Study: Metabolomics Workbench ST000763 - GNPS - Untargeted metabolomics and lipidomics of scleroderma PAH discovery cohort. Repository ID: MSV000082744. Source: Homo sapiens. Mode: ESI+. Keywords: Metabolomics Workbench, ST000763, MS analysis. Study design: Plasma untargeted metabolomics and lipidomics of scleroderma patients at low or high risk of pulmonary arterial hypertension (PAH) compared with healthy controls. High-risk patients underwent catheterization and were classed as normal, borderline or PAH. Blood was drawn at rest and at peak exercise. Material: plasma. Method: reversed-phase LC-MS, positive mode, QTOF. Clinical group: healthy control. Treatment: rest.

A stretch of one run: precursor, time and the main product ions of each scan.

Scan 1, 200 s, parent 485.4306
59.0637 = 28 / 83.0866 = 24 / 88.1127 = 22 /
100.1131 = 451 / 323.2253 = 54 / 324.2271 = 102 /
326.2892 = 57 / 384.2405 = 22 / 407.3896 = 16 /
425.2559 = 17 / 425.3155 = 18 / 432.3890 = 36 /
444.2526 = 60 / 450.3981 = 57 / 467.3626 = 17 /
468.3345 = 32 / 468.3620 = 22 / 468.4109 = 24 /
485.4290 = 999

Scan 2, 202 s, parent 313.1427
91.0558 = 699 / 149.0228 = 999 / 205.0844 = 278 /
296.2229 = 76 / 313.1472 = 361

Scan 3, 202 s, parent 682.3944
59.0625 = 68 / 353.1858 = 59 / 531.2701 = 66 /
581.2776 = 150 / 637.3387 = 999 / 665.3412 = 95

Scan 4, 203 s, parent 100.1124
53.0420 = 37 / 55.0575 = 999 / 83.0878 = 757 /
100.1144 = 674

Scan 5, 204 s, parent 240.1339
84.0813 = 61 / 85.0411 = 196 / 111.0589 = 26 /
114.0288 = 21 / 122.0629 = 21 / 127.0851 = 646 /
140.0803 = 23 / 149.0264 = 52 / 153.1036 = 42 /
155.0821 = 24 / 155.1141 = 36 / 157.0918 = 30 /
163.1085 = 25 / 171.1467 = 25 / 180.9757 = 84 /
181.1001 = 20 / 195.1215 = 90 / 198.0912 = 94 /
198.1243 = 62 / 212.1568 = 28 / 222.1508 = 22 /
223.1162 = 94 / 223.1543 = 29 / 240.1354 = 999

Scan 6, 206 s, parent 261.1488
59.0620 = 52 / 88.1114 = 85 / 98.9768 = 999 /
99.9781 = 328 / 140.0013 = 120 / 140.0076 = 80 /
141.0021 = 134 / 141.0415 = 160 / 158.9960 = 166 /
159.0296 = 128 / 159.9053 = 85 / 159.9980 = 193 /
160.0346 = 332 / 200.0582 = 159 / 201.0647 = 399 /
244.1313 = 141

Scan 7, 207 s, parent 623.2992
59.0625 = 96 / 100.1138 = 16 / 101.1058 = 9 /
184.0837 = 13 / 233.2090 = 11 / 279.2368 = 12 /
280.2376 = 12 / 541.3050 = 22 / 563.2097 = 39 /
563.2582 = 22 / 587.4321 = 23 / 606.4936 = 17 /
623.3015 = 999

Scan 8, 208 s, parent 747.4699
163.1089 = 44 / 177.0905 = 104 / 178.0908 = 35 /
276.0987 = 117 / 294.1066 = 55 / 382.1473 = 34 /
400.1514 = 91 / 438.1941 = 38 / 438.2100 = 69 /
506.1921 = 462 / 544.2430 = 65 / 562.2500 = 477 /
600.3024 = 82 / 618.3152 = 999 / 674.3758 = 452 /
687.3182 = 35 / 730.4396 = 237 / 747.4698 = 609

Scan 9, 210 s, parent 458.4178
59.0612 = 26 / 88.0776 = 85 / 88.1133 = 762 /
100.1137 = 135 / 315.1820 = 59 / 338.2368 = 40 /
338.2483 = 78 / 339.3263 = 110 / 375.2102 = 28 /
377.3052 = 24 / 377.3764 = 50 / 395.3810 = 102 /
398.2516 = 37 / 398.2925 = 170 / 398.3144 = 46 /
409.3282 = 30 / 423.3689 = 25 / 441.3152 = 80 /
441.3386 = 46 / 441.3643 = 39 / 441.4003 = 28 /
458.4165 = 999

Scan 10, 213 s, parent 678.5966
88.0797 = 5 / 100.1134 = 145 / 101.1202 = 10 /
102.1320 = 7 / 119.0907 = 6 / 184.0735 = 55 /
279.2336 = 7 / 419.3654 = 9 / 561.4739 = 6 /
572.7242 = 5 / 577.3322 = 8 / 580.5413 = 29 /
591.4521 = 11 / 600.4513 = 29 / 618.1669 = 5 /
618.3476 = 19 / 618.3937 = 22 / 618.4271 = 11 /
618.4473 = 52 / 618.7794 = 8 / 620.4639 = 24 /
637.4556 = 8 / 642.4792 = 27 / 661.3474 = 8 /
661.3896 = 11 / 661.4145 = 14 / 661.4496 = 31 /
678.5991 = 999

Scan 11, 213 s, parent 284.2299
60.0462 = 48 / 84.0820 = 111 / 86.0946 = 45 /
88.0780 = 182 / 88.1133 = 999 / 89.0604 = 61 /
89.1137 = 30 / 100.1103 = 97 / 101.1176 = 32 /
131.0798 = 55 / 133.0898 = 232 / 138.9675 = 38 /
141.0609 = 38 / 141.0718 = 57 / 141.0997 = 153 /
143.1496 = 77 / 155.0799 = 161 / 157.0971 = 253 /
161.0901 = 41 / 179.9944 = 65 / 181.0583 = 65 /
183.1077 = 65 / 197.1078 = 91 / 197.1296 = 275 /
199.1822 = 137 / 201.1588 = 172 / 239.1254 = 150 /
239.1410 = 440 / 242.1510 = 394 / 267.1478 = 237 /
267.1709 = 53 / 267.2263 = 158

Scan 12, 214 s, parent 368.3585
59.0639 = 999 / 83.0935 = 67 / 84.0851 = 113 /
88.1136 = 346 / 100.1101 = 111 / 100.1161 = 49 /
102.0924 = 124 / 186.0731 = 67 / 207.1043 = 106 /
223.1143 = 73 / 268.1241 = 161 / 269.1435 = 121 /
281.2062 = 288 / 284.1213 = 41 / 285.1893 = 166 /
308.0614 = 172 / 351.2112 = 230 / 368.3618 = 801

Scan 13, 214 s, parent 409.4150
57.0735 = 30 / 71.0879 = 41 / 100.1134 = 160 /
113.1333 = 39 / 149.0238 = 958 / 150.0267 = 492 /
167.0351 = 140 / 168.0391 = 80 / 279.1557 = 34 /
280.1637 = 129 / 392.2879 = 999 / 392.3370 = 35 /
409.4189 = 106

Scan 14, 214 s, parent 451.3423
59.0632 = 304 / 60.0648 = 45 / 60.0820 = 111 /
88.1192 = 23 / 100.1110 = 16 / 149.0168 = 20 /
350.2134 = 77 / 351.1914 = 46 / 368.1741 = 16 /
392.2827 = 98 / 393.3021 = 65 / 416.3702 = 34 /
434.1710 = 51 / 434.3724 = 68 / 451.3484 = 999

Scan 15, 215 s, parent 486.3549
59.0649 = 14 / 88.1119 = 359 / 100.1104 = 37 /
100.1197 = 27 / 213.1169 = 40 / 261.9449 = 44 /
383.2625 = 90 / 399.2406 = 37 / 399.2516 = 110 /
433.4001 = 171 / 451.3484 = 19 / 451.3994 = 19 /
469.3950 = 169 / 486.3564 = 999

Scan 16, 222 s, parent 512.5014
88.1094 = 66 / 89.0625 = 143 / 100.1133 = 571 /
133.0612 = 34 / 133.0859 = 161 / 177.0903 = 365 /
177.1096 = 54 / 239.1439 = 35 / 327.1772 = 81 /
327.2013 = 999 / 363.3107 = 43 / 369.2337 = 57 /
421.3650 = 183 / 434.3365 = 140 / 452.3257 = 111 /
452.3527 = 32 / 454.2338 = 32 / 467.3749 = 209 /
477.3688 = 49 / 477.4296 = 49 / 477.4798 = 49 /
495.3618 = 224 / 495.4027 = 199 / 512.5058 = 647

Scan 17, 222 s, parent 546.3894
59.0625 = 14 / 83.0830 = 40 / 88.1159 = 10 /
100.1129 = 270 / 156.1170 = 13 / 165.0933 = 33 /
245.0460 = 48 / 291.2349 = 18 / 418.1605 = 158 /
437.3928 = 11 / 512.3395 = 229 / 512.3644 = 52 /
529.3748 = 243 / 546.3868 = 999

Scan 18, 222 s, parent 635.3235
59.0631 = 8 / 163.1105 = 16 / 215.1396 = 8 /
219.1759 = 45 / 223.0507 = 19 / 271.2007 = 25 /
279.1136 = 28 / 335.1791 = 24 / 361.0957 = 32 /
417.1560 = 13 / 417.1689 = 7 / 467.1385 = 78 /
523.2018 = 151 / 579.2616 = 231 / 594.1419 = 8 /
635.3232 = 999

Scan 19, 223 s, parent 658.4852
100.1118 = 25 / 133.0660 = 14 / 177.0907 = 252 /
221.1148 = 9 / 459.2651 = 44 / 559.2885 = 8 /
559.3303 = 11 / 573.3851 = 8 / 598.4241 = 85 /
641.4141 = 24 / 641.4606 = 18 / 658.4899 = 999

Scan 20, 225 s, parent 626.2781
91.0550 = 53 / 210.1270 = 978 / 236.1327 = 116 /
413.2625 = 67 / 433.3959 = 202 / 566.1943 = 45 /
609.3545 = 31 / 609.4407 = 103 / 626.2785 = 999

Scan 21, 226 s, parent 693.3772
59.0627 = 27 / 88.1079 = 9 / 132.1399 = 8 /
184.0690 = 34 / 278.2247 = 8 / 303.1709 = 16 /
303.2102 = 16 / 345.0188 = 13 / 358.3091 = 45 /
413.2736 = 25 / 414.2716 = 14 / 517.2184 = 16 /
582.2300 = 11 / 594.4102 = 51 / 594.4921 = 45 /
631.1522 = 17 / 633.1638 = 57 / 633.1902 = 51 /
633.3446 = 184 / 633.4448 = 193 / 635.2009 = 17 /
649.8491 = 24 / 657.4223 = 18 / 693.3757 = 999

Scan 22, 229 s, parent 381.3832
83.0879 = 17 / 84.0833 = 29 / 88.1131 = 102 /
100.1098 = 19 / 102.1281 = 47 / 127.0846 = 38 /
157.0133 = 18 / 163.0875 = 18 / 168.0736 = 31 /
185.0932 = 24 / 214.9827 = 37 / 240.2079 = 22 /
254.1753 = 23 / 255.1369 = 51 / 260.9554 = 85 /
279.0862 = 27 / 280.0974 = 48 / 280.1214 = 67 /
280.1588 = 16 / 280.1730 = 16 / 282.1396 = 16 /
282.1764 = 64 / 294.1807 = 44 / 297.1669 = 25 /
298.1310 = 55 / 321.0631 = 51 / 321.2054 = 26 /
323.1675 = 34 / 336.3295 = 184 / 340.2239 = 35 /
363.3089 = 18 / 363.3316 = 46 / 363.3816 = 37 /
364.2646 = 18 / 364.3138 = 37 / 381.3848 = 999

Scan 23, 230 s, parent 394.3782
57.0745 = 36 / 59.0638 = 999 / 71.0882 = 34 /
88.1143 = 73 / 100.1140 = 82 / 122.0274 = 37 /
127.0862 = 50 / 149.0242 = 416 / 150.0257 = 502 /
151.0285 = 641 / 152.0305 = 269 / 167.0334 = 31 /
168.0408 = 72 / 169.0409 = 101 / 170.0447 = 74 /
195.1211 = 224 / 195.1699 = 45 / 198.1268 = 66 /
240.1674 = 31 / 267.1376 = 40 / 281.1590 = 47 /
282.1650 = 94 / 295.0870 = 39 / 311.1662 = 40 /
311.1882 = 77 / 352.1996 = 30 / 377.3213 = 160 /
394.3776 = 986

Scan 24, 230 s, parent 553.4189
59.0620 = 116 / 89.1126 = 6 / 100.1160 = 35 /
102.1294 = 14 / 163.1294 = 42 / 184.0707 = 23 /
237.2117 = 16 / 321.1043 = 50 / 340.3501 = 19 /
377.2064 = 7 / 401.2647 = 20 / 433.2620 = 28 /
493.2325 = 22 / 493.2526 = 22 / 493.3271 = 45 /
493.3638 = 40 / 499.4518 = 30 / 517.4544 = 100 /
535.4365 = 39 / 536.4739 = 39 / 551.5340 = 24 /
553.4199 = 999

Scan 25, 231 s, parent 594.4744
81.0719 = 45 / 83.0851 = 29 / 100.1137 = 153 /
109.1035 = 47 / 123.1159 = 32 / 137.1322 = 29 /
184.0701 = 61 / 245.2316 = 50 / 261.2224 = 49 /
279.2313 = 820 / 297.2487 = 69 / 405.3660 = 150 /
445.3549 = 46 / 477.3933 = 121 / 495.4154 = 47 /
513.4460 = 44 / 523.4446 = 189 / 534.3464 = 29 /
541.4553 = 189 / 559.4705 = 923 / 577.2889 = 71 /
577.4772 = 818 / 594.4708 = 999

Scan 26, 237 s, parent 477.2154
59.0628 = 46 / 117.0098 = 53 / 147.0236 = 42 /
165.0309 = 129 / 183.0421 = 279 / 229.0025 = 556 /
379.1067 = 189 / 394.2043 = 44 / 417.1515 = 121 /
435.1662 = 999 / 445.3578 = 45 / 460.2791 = 40 /
477.2127 = 704

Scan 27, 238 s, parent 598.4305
318.1797 = 34 / 319.1938 = 29 / 405.3723 = 735 /
419.3773 = 24 / 429.3704 = 38 / 447.3813 = 28 /
470.3750 = 31 / 471.3823 = 22 / 527.4826 = 91 /
545.3807 = 105 / 545.4902 = 237 / 563.4958 = 250 /
581.4072 = 83 / 581.5074 = 338 / 598.4265 = 999

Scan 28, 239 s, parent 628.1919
100.1139 = 92 / 171.0827 = 63 / 207.0301 = 68 /
223.0626 = 245 / 238.1441 = 63 / 241.0755 = 59 /
265.1241 = 60 / 266.9988 = 175 / 281.0477 = 241 /
297.0763 = 60 / 341.0178 = 307 / 355.0685 = 999 /
371.1007 = 780 / 371.1268 = 32 / 383.2380 = 32 /
389.1096 = 41 / 429.0980 = 102 / 445.1221 = 143 /
517.2435 = 47 / 529.2891 = 113 / 529.3442 = 83 /
568.0794 = 39 / 593.1537 = 148 / 611.1783 = 112 /
611.2711 = 81 / 611.2945 = 297 / 611.4340 = 41 /
628.1928 = 883

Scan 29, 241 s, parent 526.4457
59.0635 = 17 / 88.0769 = 18 / 88.1133 = 249 /
89.0566 = 11 / 100.1122 = 61 / 102.1289 = 22 /
133.0846 = 46 / 177.1064 = 14 / 177.1153 = 13 /
184.0725 = 15 / 323.1640 = 9 / 327.2004 = 61 /
327.2172 = 27 / 341.1837 = 63 / 385.3422 = 10 /
395.3191 = 10 / 427.3588 = 29 / 437.3115 = 33 /
439.2440 = 26 / 439.3046 = 11 / 466.3091 = 8 /
473.4284 = 53 / 491.4435 = 67 / 491.4690 = 8 /
509.3770 = 54 / 509.4080 = 18 / 509.4315 = 33 /
509.4650 = 12 / 509.4825 = 24 / 526.4401 = 999

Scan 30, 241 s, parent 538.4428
55.0566 = 18 / 88.1149 = 111 / 100.1134 = 319 /
129.0544 = 27 / 159.0745 = 13 / 184.0749 = 14 /
203.1053 = 43 / 207.0314 = 26 / 223.0622 = 16 /
245.2290 = 22 / 281.0529 = 78 / 299.2437 = 18 /
328.9632 = 26 / 329.2973 = 21 / 335.1808 = 20 /
371.2589 = 41 / 385.2912 = 49 / 386.2929 = 129 /
387.2618 = 21 / 404.3181 = 29 / 413.2627 = 22 /
419.3424 = 29 / 439.3762 = 30 / 475.4572 = 15 /
478.3459 = 83 / 485.4123 = 16 / 502.4774 = 24 /
503.4402 = 133 / 520.1462 = 32 / 521.1382 = 16 /
538.4394 = 999

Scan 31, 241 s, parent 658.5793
83.0867 = 21 / 100.1133 = 348 / 119.0836 = 23 /
133.0872 = 14 / 581.3343 = 14 / 597.4090 = 16 /
598.4180 = 361 / 622.4436 = 75 / 641.3353 = 17 /
641.4132 = 46 / 641.5195 = 42 / 641.5659 = 20 /
658.5784 = 999

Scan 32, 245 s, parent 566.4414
88.1125 = 278 / 369.3497 = 999 / 419.3487 = 42 /
479.3691 = 140

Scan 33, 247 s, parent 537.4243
59.0635 = 194 / 88.1124 = 7 / 100.1118 = 10 /
281.0486 = 16 / 282.0560 = 9 / 337.2039 = 26 /
361.0994 = 7 / 385.3103 = 18 / 450.2703 = 11 /
477.3275 = 135 / 479.3071 = 7 / 479.3612 = 23 /
502.3570 = 19 / 519.4823 = 21 / 537.4252 = 999

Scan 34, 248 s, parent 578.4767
100.1132 = 50 / 279.2326 = 38 / 293.2125 = 34 /
293.2484 = 33 / 321.2411 = 31 / 391.3206 = 36 /
419.3506 = 152 / 461.3598 = 106 / 479.3731 = 688 /
525.4653 = 92 / 543.4753 = 270 / 561.4864 = 999

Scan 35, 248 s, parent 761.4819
179.1052 = 31 / 219.1741 = 598 / 688.3923 = 29 /
701.3942 = 22 / 744.4583 = 76 / 761.4814 = 999

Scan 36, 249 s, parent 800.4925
59.0641 = 16 / 71.0899 = 5 / 100.1092 = 9 /
102.1262 = 9 / 113.1311 = 7 / 149.0240 = 53 /
150.0275 = 22 / 167.0324 = 21 / 184.0730 = 44 /
261.1589 = 5 / 262.1493 = 12 / 279.1592 = 10 /
280.1644 = 14 / 391.2850 = 127 / 392.2864 = 148 /
393.2882 = 115 / 409.2561 = 6 / 409.3218 = 6 /
410.2806 = 7 / 429.2379 = 14 / 433.2260 = 18 /
564.2810 = 7 / 565.2842 = 12 / 701.3661 = 19 /
701.3884 = 10 / 740.3886 = 6 / 756.4044 = 10 /
782.5413 = 31 / 782.5710 = 63 / 783.3276 = 6 /
800.4854 = 999

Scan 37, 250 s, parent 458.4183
88.0771 = 137 / 88.1138 = 883 / 283.2535 = 29 /
286.1639 = 29 / 301.2710 = 30 / 398.2971 = 97 /
458.4177 = 999

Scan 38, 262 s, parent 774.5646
184.0732 = 177 / 756.5504 = 661 / 774.5583 = 999

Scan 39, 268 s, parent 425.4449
88.0767 = 309 / 88.1134 = 999 / 425.4438 = 215

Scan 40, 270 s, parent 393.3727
71.0878 = 46 / 109.1019 = 203 / 113.1335 = 31 /
114.1343 = 38 / 149.0233 = 999 / 150.0271 = 874 /
151.0285 = 468 / 167.0327 = 124 / 168.0360 = 116 /
169.0408 = 106 / 263.1525 = 73 / 280.1606 = 63 /
281.1708 = 132 / 393.3728 = 296
